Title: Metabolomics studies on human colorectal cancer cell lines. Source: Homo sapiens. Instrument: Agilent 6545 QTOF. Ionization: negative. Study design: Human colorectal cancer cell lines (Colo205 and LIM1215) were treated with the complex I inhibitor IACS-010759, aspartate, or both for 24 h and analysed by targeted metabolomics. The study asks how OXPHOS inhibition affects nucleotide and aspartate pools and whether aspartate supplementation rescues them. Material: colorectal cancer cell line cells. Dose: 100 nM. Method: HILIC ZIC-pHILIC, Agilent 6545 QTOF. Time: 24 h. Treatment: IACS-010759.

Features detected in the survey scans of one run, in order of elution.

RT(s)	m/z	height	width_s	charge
431	99.044	3.0e3	7	-
431	226.108	3.0e3	3	-
431	257.101	3.0e3	3	-
431	223.109	3.0e3	3	-
431	397.196	2.9e3	3	-
431	261.132	2.9e3	3	-
431	284.151	2.6e3	3	-
431	79.958	2.5e3	6	-
431	262.145	2.3e3	14	-
431	242.142	2.2e3	3	-
431	147.060	2.1e3	3	-
432	143.021	1.0e4	3	-
432	243.178	1.0e4	4	-
432	200.129	1.0e4	4	1
432	187.061	9.2e3	4	-
432	99.021	8.6e3	3	-
432	203.092	8.6e3	3	-
432	257.138	8.4e3	4	-
432	156.996	8.2e3	3	-
432	171.065	8.1e3	4	-
432	220.065	7.5e3	3	-
432	243.123	7.3e3	3	-
432	143.035	7.1e3	3	-
432	694.342	6.9e3	5	1
432	214.162	6.9e3	3	-
432	66.010	6.8e3	41	-
432	216.124	6.5e3	4	-
432	192.065	5.8e3	3	-
432	200.145	5.7e3	4	-
432	117.056	5.5e3	3	-
432	201.077	5.2e3	5	-
432	259.117	5.2e3	3	-
432	319.141	5.1e3	4	-
432	199.061	5.0e3	3	-
432	317.159	5.0e3	5	-
432	185.046	4.9e3	3	-
432	101.061	4.9e3	3	-
432	245.102	4.9e3	4	-
432	158.082	4.9e3	3	-
432	229.069	4.9e3	3	-
432	233.102	4.9e3	4	-
432	203.109	4.6e3	3	-
432	236.094	4.5e3	3	-
432	331.139	4.4e3	4	-
432	141.055	4.3e3	3	-
432	157.012	4.3e3	3	-
432	231.087	4.1e3	4	-
432	157.065	4.1e3	5	-
432	231.130	3.9e3	3	-
432	156.021	3.8e3	3	-
432	246.134	3.7e3	3	-
432	189.112	3.7e3	3	-
432	290.990	3.7e3	3	-
432	216.142	3.7e3	3	-
432	131.034	3.7e3	3	-
432	113.061	3.7e3	15	-
432	143.071	3.6e3	3	-
432	285.133	3.6e3	4	-
432	275.111	3.6e3	3	-
432	87.008	3.5e3	20	-
432	309.100	3.5e3	4	-
432	211.096	3.4e3	4	-
432	203.055	3.4e3	3	-
432	219.086	3.4e3	3	-
432	300.119	3.3e3	5	-
432	227.092	3.2e3	5	-
432	230.139	3.1e3	4	-
432	300.143	3.1e3	3	-
432	173.117	3.1e3	4	-
432	243.086	3.1e3	5	-
432	315.141	3.1e3	3	-
432	361.185	3.0e3	3	-
432	175.061	2.9e3	4	-
432	133.087	2.9e3	3	-
432	125.061	2.9e3	3	-
432	347.169	2.8e3	3	-
432	317.124	2.8e3	3	-
432	154.050	2.6e3	4	-
432	215.056	2.5e3	4	-
432	388.197	2.5e3	3	-
432	101.024	2.5e3	3	-
432	269.138	2.4e3	4	-
432	235.188	2.4e3	3	-
432	209.045	2.3e3	3	-
432	189.076	1.0e4	4	-
432	124.992	9.9e3	3	-
432	178.066	9.7e3	4	-
432	189.094	6.5e3	3	-
432	217.107	6.2e3	5	-
432	129.070	6.2e3	3	-
432	251.113	6.0e3	5	-
432	229.107	5.0e3	4	-
432	495.207	4.6e3	3	-
432	174.042	4.6e3	4	-
432	183.066	4.1e3	3	-
432	125.005	4.1e3	3	-
432	333.154	3.6e3	5	-
432	323.113	3.0e3	4	-
432	337.128	2.7e3	4	-
432	189.039	2.4e3	4	-
432	84.046	2.3e3	3	-
432	255.123	2.3e3	3	-
432	185.116	2.3e3	3	-
433	174.023	8.4e3	5	-
434	104.011	2.4e3	14	-
435	245.918	2.7e3	166	-
437	444.995	3.8e3	5	-
438	435.105	7.9e3	5	-
438	258.941	2.1e3	6	-
440	233.039	2.3e3	18	-
441	189.032	2.4e3	5	-
443	248.023	3.5e3	16	-
443	603.986	2.8e3	11	-
443	434.123	2.4e3	6	-
444	251.103	2.7e3	23	-
444	297.173	2.2e3	9	-
447	560.899	8.5e3	43	-
447	544.992	3.2e3	9	-
449	258.940	3.1e3	45	-
451	247.452	3.7e3	13	-
451	250.978	2.7e3	45	-
451	339.221	2.3e3	23	-
451	444.996	3.3e3	5	-
454	137.035	3.5e3	20	-
457	599.155	2.9e3	29	-
458	191.099	9.8e3	26	1
459	80.966	2.6e3	24	-
459	192.086	2.5e3	22	-
460	391.094	2.9e3	39	-
460	471.967	2.7e3	5	-
461	253.019	2.4e3	14	-
461	331.000	2.6e3	7	-
462	418.098	4.7e3	5	-
462	544.993	2.8e3	13	-
463	112.015	7.1e3	37	-
463	134.006	5.3e3	24	-
464	177.023	3.1e3	22	-
465	297.174	2.2e3	16	-
466	112.028	4.0e3	23	-
466	188.052	3.8e3	42	-
467	253.016	2.6e3	34	-
468	188.035	6.6e3	36	-
468	416.111	4.5e3	9	-
468	60.994	2.2e3	43	-
469	293.196	2.5e3	24	-
470	163.988	2.3e3	81	-
470	150.056	2.2e3	24	-
471	187.109	2.7e3	43	-
471	298.913	2.6e3	126	-
472	357.932	2.2e3	97	-
472	96.977	2.3e3	5	-
473	168.082	6.7e3	18	-
473	373.083	3.6e3	126	-
476	242.961	2.3e3	122	-
477	352.098	7.2e3	25	-
477	436.110	3.6e3	7	-
478	444.995	3.5e3	5	-
479	416.111	4.5e3	9	-
480	394.998	4.2e3	43	-
481	494.995	3.5e3	14	-
481	471.966	3.4e3	14	-
482	594.989	2.3e3	22	-
484	347.103	2.8e3	141	-
484	339.221	2.3e3	16	-
486	391.093	2.7e3	22	-
490	603.986	2.8e3	11	-
490	344.041	2.2e3	65	-
491	250.975	2.1e3	9	-
492	544.993	3.0e3	5	-
493	165.000	2.1e3	27	-
493	172.974	2.5e3	65	-
495	96.978	2.2e3	29	-
495	250.980	2.1e3	5	-
496	471.966	2.9e3	10	-
497	192.033	7.5e3	30	-
497	81.046	2.1e3	24	-
497	120.053	4.9e3	3	-
497	189.034	3.5e3	78	-
497	233.039	2.4e3	44	-
497	339.218	2.3e3	5	-
498	440.871	2.3e3	68	-
499	326.031	3.5e3	160	-
499	172.097	3.3e3	21	-
501	192.050	3.8e3	28	-
501	252.087	3.2e3	26	-
501	252.106	2.2e3	18	-
503	247.459	3.5e3	11	-
503	295.003	2.5e3	55	-
504	436.087	7.7e3	212	-
505	544.992	3.4e3	31	-
507	331.000	2.9e3	17	-
508	498.978	2.2e3	36	-
509	444.997	3.5e3	6	-
509	471.966	3.2e3	11	-
509	594.989	2.5e3	13	-
510	311.188	5.2e3	176	-
511	339.221	2.5e3	22	-
513	217.119	2.7e3	82	-
514	322.098	8.1e3	10	-
516	60.993	2.8e3	34	-
516	188.058	2.5e3	7	-
517	416.111	5.1e3	6	-
517	394.998	4.4e3	20	-
518	164.035	3.0e3	116	-
519	380.904	2.3e3	121	-
520	250.978	2.4e3	36	-
521	120.053	6.1e3	15	-
521	494.995	3.7e3	3	-
522	323.101	2.3e3	22	-
522	252.034	8.2e3	215	-
524	187.078	9.6e3	33	-
524	372.098	2.8e3	150	-
524	389.078	2.8e3	153	-
524	173.008	2.2e3	25	-
525	258.941	3.6e3	39	-
525	250.981	2.3e3	7	-
526	560.900	8.2e3	9	-
526	471.966	2.9e3	15	-
526	418.098	4.5e3	5	-
526	188.057	2.4e3	8	-
528	293.197	2.2e3	49	-
528	281.002	4.3e3	183	-
528	96.977	2.1e3	20	-
530	400.078	2.2e3	6	-
531	188.061	2.7e3	7	-
531	336.897	2.6e3	110	-
532	325.205	5.4e3	107	-
534	394.998	4.5e3	18	-
535	339.221	2.9e3	67	-
535	251.031	2.1e3	3	-
536	189.034	3.0e3	26	-
536	297.173	2.3e3	70	-
539	344.049	2.2e3	5	-
539	419.079	2.1e3	93	-
540	444.996	3.6e3	11	-
541	373.104	2.4e3	37	-
541	188.939	2.3e3	120	-
542	599.156	3.6e3	155	-
542	195.005	2.5e3	67	-
542	134.061	2.3e3	21	-
542	599.182	2.1e3	20	-
542	208.025	2.1e3	76	-
543	498.979	2.5e3	43	-
543	132.938	2.2e3	110	-
543	191.018	2.2e3	36	-
543	247.457	3.5e3	3	-
545	325.204	4.8e3	85	-
545	96.978	2.2e3	20	-
545	240.161	2.2e3	11	-
546	253.018	3.1e3	82	-
546	172.974	2.7e3	43	-
547	297.153	4.8e3	210	-
547	331.001	3.0e3	38	-
547	437.089	2.1e3	184	-
549	416.111	5.1e3	30	-
549	603.985	2.7e3	10	-
550	391.093	3.0e3	149	-
551	134.047	4.2e3	24	-
551	120.053	5.2e3	11	-
552	418.099	5.1e3	4	-
552	112.028	2.8e3	185	-
552	293.197	2.1e3	32	-
553	110.976	4.2e3	24	-
553	471.967	2.7e3	5	-
556	352.097	9.8e3	4	-
557	262.086	3.0e3	37	-
557	344.055	2.4e3	18	-
558	394.998	4.6e3	49	-
558	99.045	3.2e3	38	-
558	422.036	2.4e3	34	-
559	400.077	5.6e3	6	-
559	530.279	5.0e3	37	-
559	323.100	4.2e3	36	-
559	516.262	2.2e3	33	-
560	86.012	9.7e3	486	-
560	278.041	2.6e3	9	-
560	572.188	2.3e3	41	-
561	444.203	3.8e3	22	-
561	558.310	3.1e3	32	1
562	220.108	8.4e3	27	-
562	323.079	7.6e3	30	-
562	321.101	5.5e3	8	-
562	220.126	4.2e3	30	-
562	549.174	4.2e3	18	-
562	244.118	4.0e3	31	-
562	603.986	3.2e3	16	-
562	544.320	2.8e3	19	-
562	459.196	4.7e3	22	-
562	304.065	2.6e3	42	-
563	571.186	6.6e3	36	-
563	226.089	4.2e3	28	-
563	282.122	2.7e3	31	-
563	250.976	2.7e3	31	-
563	226.107	2.6e3	22	-
563	303.079	2.5e3	38	-
564	244.100	7.0e3	31	-
564	545.297	2.1e3	24	-
564	321.081	1.0e4	31	-
564	103.999	9.8e3	45	-
564	233.039	3.5e3	93	-
564	211.115	2.4e3	19	-
565	373.087	3.0e3	5	-
565	84.021	2.7e3	93	-
565	309.112	2.5e3	29	-
565	199.006	2.1e3	89	-
566	240.085	1.0e4	34	-
566	120.053	5.4e3	14	-
566	240.103	4.9e3	34	-
566	265.148	2.7e3	30	-
566	297.172	2.3e3	11	-
566	321.101	5.4e3	20	-
566	456.235	4.5e3	37	-
566	324.080	2.9e3	21	-
566	331.001	2.7e3	10	-
566	243.103	2.2e3	34	-
567	88.052	8.9e3	31	-
567	445.224	6.5e3	5	-
567	233.020	6.4e3	214	-
567	544.294	4.9e3	35	-
567	138.019	2.9e3	37	-
567	133.992	2.3e3	153	-
568	560.899	8.2e3	3	-
568	211.097	4.5e3	24	-
568	295.002	2.8e3	76	-
568	146.096	1.0e4	32	-
568	392.067	9.3e3	41	1
568	400.077	5.5e3	7	-
568	392.091	5.3e3	42	-
568	247.455	3.4e3	12	-
569	262.067	3.9e3	31	-
569	256.059	2.9e3	39	-
569	138.001	2.3e3	11	-
570	104.011	4.7e3	50	-
570	471.966	2.4e3	10	-
570	644.986	2.3e3	8	-
570	253.019	2.6e3	7	-
570	482.002	2.3e3	29	-
572	189.033	2.6e3	7	-
572	434.122	2.5e3	5	-
572	147.085	2.2e3	36	-
574	344.060	2.6e3	7	-
574	331.001	2.2e3	14	-
574	530.304	2.2e3	14	-
575	399.058	3.7e3	39	-
576	494.994	3.2e3	13	-
576	189.035	3.0e3	24	-
576	324.078	2.3e3	11	-
576	247.462	3.2e3	4	-
576	471.966	2.5e3	21	-
578	344.052	2.3e3	11	-
579	82.966	6.4e3	24	-
579	416.112	5.3e3	18	-
579	245.003	3.5e3	177	-
580	250.979	2.5e3	6	-
580	302.063	2.2e3	18	-
581	81.046	2.3e3	31	-
582	353.101	2.7e3	131	-
583	164.034	3.7e3	88	-
584	418.099	4.4e3	5	-
584	312.172	2.4e3	93	-
585	84.952	5.5e3	20	-
585	79.958	2.6e3	26	-
585	594.991	2.3e3	7	-
585	416.111	4.7e3	8	-
586	84.963	3.1e3	17	-
587	245.918	2.7e3	145	-
590	189.033	2.7e3	5	-
590	139.999	2.3e3	102	-
590	94.005	2.2e3	22	-
591	693.971	2.3e3	434	-
591	444.997	3.3e3	5	-
591	232.924	2.5e3	14	-
592	247.459	3.3e3	10	-
593	560.899	8.3e3	21	-
594	418.098	4.6e3	9	-
594	166.070	2.7e3	142	-
595	130.051	8.4e3	23	-
595	347.103	2.8e3	70	-
595	372.098	2.6e3	92	-
595	379.931	2.1e3	103	-
597	258.940	3.6e3	97	-
598	120.053	5.2e3	11	-
598	130.065	4.0e3	28	-
599	436.110	4.2e3	14	-
599	471.966	2.5e3	17	-
600	166.033	7.7e3	24	-
600	544.991	2.6e3	3	-
601	373.083	3.5e3	118	-
601	603.985	2.7e3	5	-
603	394.998	4.7e3	19	-
603	280.903	2.8e3	93	-
603	379.926	2.1e3	5	-
607	190.088	8.3e3	26	-
607	253.017	2.9e3	57	-
608	227.092	3.4e3	47	-
608	603.987	2.6e3	6	-
608	594.989	2.3e3	7	-
608	560.899	8.7e3	5	-
608	189.035	2.4e3	14	-
608	329.115	2.2e3	75	-
